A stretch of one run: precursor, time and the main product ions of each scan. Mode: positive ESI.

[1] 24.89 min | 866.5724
**top, 70-100%** 504.276, 606.683
**high, 30-70%** 86.120, 104.093, 184.025, 267.918, 345.082, 502.270, 514.151, 516.144, 604.606
**mid, 10-30%** 248.897, 329.171, 452.268, 469.039, 504.855, 512.155, 532.218, 586.215, 683.575, 781.805, 789.434

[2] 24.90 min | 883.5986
**top, 70-100%** 104.105, 307.871, 606.578
**high, 30-70%** 184.033, 284.071, 308.204, 308.883, 503.307, 604.609
**mid, 10-30%** 105.143, 125.046, 167.002, 227.962, 298.042, 478.300, 502.498, 504.562, 505.458, 506.395, 602.676, 623.710, 700.411

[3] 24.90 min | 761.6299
**top, 70-100%** 184.121
**high, 30-70%** 185.009, 186.009
**low, 0-10%** 187.038

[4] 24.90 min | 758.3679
**top, 70-100%** 183.808
**low, 0-10%** 182.983, 478.400, 496.390, 502.377, 575.566

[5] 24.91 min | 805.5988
**top, 70-100%** 622.589
**high, 30-70%** 184.070, 746.519
**mid, 10-30%** 86.106, 146.920, 600.577, 621.573
**low, 0-10%** 184.993, 313.278

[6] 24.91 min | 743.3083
**top, 70-100%** 184.058
**mid, 10-30%** 185.095, 286.257
**low, 0-10%** 86.106, 395.039, 571.557, 726.326

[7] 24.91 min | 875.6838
**top, 70-100%** 184.079
**mid, 10-30%** 86.104, 301.098, 464.299, 465.339, 571.563, 602.495, 623.423, 624.493, 703.422, 748.777, 758.453, 765.511, 807.443
**low, 0-10%** 105.132, 145.094, 265.076, 345.216, 551.420, 570.687, 576.214, 591.578

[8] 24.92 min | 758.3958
**top, 70-100%** 182.983, 496.426
**high, 30-70%** 478.415, 502.367, 575.564
**mid, 10-30%** 95.917, 104.897
**low, 0-10%** 185.807, 313.303, 419.230, 443.292, 520.380

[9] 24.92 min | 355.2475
**top, 70-100%** 72.977, 285.040
**high, 30-70%** 90.989
**mid, 10-30%** 56.971, 267.121, 269.003
**low, 0-10%** 66.888, 81.030, 95.088, 123.100, 165.069, 221.198, 249.236, 276.887, 277.279, 303.016, 337.235

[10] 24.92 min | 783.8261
**top, 70-100%** 183.899
**high, 30-70%** 87.124
**mid, 10-30%** 522.407
**low, 0-10%** 87.893, 95.124, 98.978, 185.958, 502.423, 504.399, 601.632

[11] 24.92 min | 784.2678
**top, 70-100%** 183.976
**mid, 10-30%** 87.108
**low, 0-10%** 125.991

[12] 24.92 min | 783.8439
**top, 70-100%** 183.946
**mid, 10-30%** 126.128
**low, 0-10%** 104.866, 186.005, 522.405, 523.439, 602.533

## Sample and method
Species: Homo sapiens
Instrument: Orbitrap Eclipse
Material: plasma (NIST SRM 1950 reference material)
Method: MS/MS in quadrupole linear ion trap
Data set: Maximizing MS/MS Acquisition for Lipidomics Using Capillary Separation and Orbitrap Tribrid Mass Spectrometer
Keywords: lipidomics, nanoLC, tribrid instrument
